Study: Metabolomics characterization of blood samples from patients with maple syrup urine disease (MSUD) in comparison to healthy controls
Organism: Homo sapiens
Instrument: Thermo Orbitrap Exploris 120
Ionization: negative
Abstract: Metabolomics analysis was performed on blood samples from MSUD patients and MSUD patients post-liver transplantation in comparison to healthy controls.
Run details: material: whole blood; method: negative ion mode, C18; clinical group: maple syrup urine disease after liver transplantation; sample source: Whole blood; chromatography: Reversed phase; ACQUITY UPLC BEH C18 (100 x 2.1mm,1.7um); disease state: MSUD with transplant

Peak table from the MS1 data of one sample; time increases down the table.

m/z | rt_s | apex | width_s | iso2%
117.9287 | 25 | 3.7e5 | 2 | -
202.9874 | 25 | 2.8e5 | 1 | -
446.7921 | 25 | 2.2e5 | 1 | -
322.8674 | 25 | 1.5e5 | 2 | -
586.8312 | 25 | 9.2e4 | 1 | -
660.8681 | 25 | 7.3e4 | 2 | -
293.4110 | 25 | 5.8e4 | 1 | -
320.8718 | 25 | 3.9e5 | 2 | -
380.8928 | 25 | 3.9e5 | 2 | -
302.0518 | 25 | 3.6e5 | 2 | -
586.0218 | 25 | 2.9e5 | 1 | -
394.9084 | 25 | 2.1e5 | 2 | -
143.9156 | 25 | 1.7e5 | 2 | -
382.8883 | 25 | 1.7e5 | 2 | -
344.8723 | 25 | 1.3e5 | 1 | -
420.9037 | 25 | 1.1e5 | 1 | -
436.9196 | 25 | 9.2e4 | 1 | -
201.0255 | 25 | 8.0e4 | 12 | -
91.2198 | 25 | 7.1e4 | 1 | -
642.8949 | 25 | 5.6e4 | 1 | -
159.9393 | 25 | 4.6e5 | 2 | -
246.9417 | 25 | 3.2e5 | 2 | -
286.9340 | 25 | 3.1e5 | 2 | -
156.9446 | 25 | 1.9e5 | 2 | -
326.9215 | 25 | 1.6e5 | 1 | -
226.9962 | 25 | 1.4e5 | 2 | -
289.0679 | 25 | 1.3e5 | 2 | -
344.9183 | 25 | 1.2e5 | 2 | -
114.9493 | 25 | 1.2e5 | 2 | -
463.9419 | 25 | 1.1e5 | 2 | -
292.9118 | 25 | 8.9e4 | 1 | -
396.9038 | 25 | 8.7e4 | 2 | -
329.9305 | 25 | 7.8e4 | 1 | -
270.9861 | 25 | 7.0e4 | 1 | -
84.7474 | 25 | 6.9e4 | 2 | -
328.8562 | 25 | 6.2e4 | 1 | -
174.9340 | 25 | 5.8e4 | 2 | -
107.0237 | 25 | 4.4e4 | 4 | -
240.0515 | 25 | 4.3e4 | 1 | -
271.0572 | 25 | 4.3e4 | 2 | -
308.9783 | 26 | 6.8e5 | 2 | -
266.9004 | 26 | 5.3e5 | 2 | -
557.0429 | 26 | 4.2e5 | 2 | -
111.0088 | 26 | 4.1e5 | 2 | -
374.9426 | 26 | 3.3e5 | 2 | -
450.9451 | 26 | 2.9e5 | 1 | -
78.9582 | 26 | 2.7e5 | 2 | -
678.9850 | 26 | 2.2e5 | 2 | -
594.9898 | 26 | 2.1e5 | 2 | -
66.2382 | 26 | 1.8e5 | 2 | -
290.9450 | 26 | 1.8e5 | 2 | -
422.0877 | 26 | 1.6e5 | 2 | -
540.9769 | 26 | 1.4e5 | 1 | -
418.0298 | 26 | 1.3e5 | 1 | -
432.9343 | 26 | 1.0e5 | 2 | -
678.0389 | 26 | 8.8e4 | 2 | -
953.9567 | 26 | 7.9e4 | 2 | -
67.2167 | 26 | 7.4e4 | 1 | -
447.9265 | 26 | 7.3e4 | 1 | -
879.9199 | 26 | 7.2e4 | 2 | -
626.9302 | 26 | 6.1e4 | 2 | -
465.9374 | 26 | 5.3e4 | 1 | -
202.9496 | 26 | 4.8e4 | 2 | -
286.0680 | 26 | 4.7e4 | 2 | -
142.9442 | 26 | 4.7e4 | 1 | -
87.0006 | 26 | 4.6e4 | 3 | -
552.8936 | 26 | 4.2e4 | 2 | -
687.9971 | 26 | 4.8e5 | 2 | -
145.0141 | 26 | 4.1e5 | 2 | -
380.0153 | 26 | 3.4e5 | 2 | -
612.9626 | 26 | 3.2e5 | 2 | -
368.9993 | 26 | 3.1e5 | 2 | -
184.9547 | 26 | 2.9e5 | 1 | -
304.0787 | 26 | 2.6e5 | 2 | -
631.0798 | 26 | 2.5e5 | 2 | -
697.0094 | 26 | 2.0e5 | 2 | -
164.0115 | 26 | 1.9e5 | 2 | -
306.9607 | 26 | 1.9e5 | 2 | -
211.0013 | 26 | 9.4e4 | 3 | -
282.9166 | 26 | 8.2e4 | 2 | -
396.9942 | 26 | 8.2e4 | 2 | -
459.0660 | 26 | 7.6e4 | 2 | -
99.9257 | 26 | 7.4e4 | 2 | -
477.0764 | 26 | 7.3e4 | 2 | -
379.0502 | 26 | 7.1e4 | 2 | -
173.0091 | 26 | 7.5e5 | 1 | -
282.9531 | 26 | 6.0e5 | 2 | -
232.9395 | 26 | 5.9e5 | 2 | -
196.8854 | 26 | 3.5e5 | 2 | -
579.0270 | 26 | 3.4e5 | 2 | -
345.0028 | 26 | 3.0e5 | 3 | -
88.9880 | 26 | 2.5e5 | 2 | -
686.9994 | 26 | 1.9e5 | 2 | -
372.9849 | 26 | 1.6e5 | 1 | -
241.0119 | 26 | 1.0e5 | 2 | -
144.9598 | 26 | 9.6e4 | 1 | -
180.9000 | 26 | 8.9e4 | 2 | -
214.9290 | 26 | 8.9e4 | 1 | -
121.0156 | 26 | 8.3e4 | 14 | -
290.9677 | 26 | 7.8e4 | 2 | -
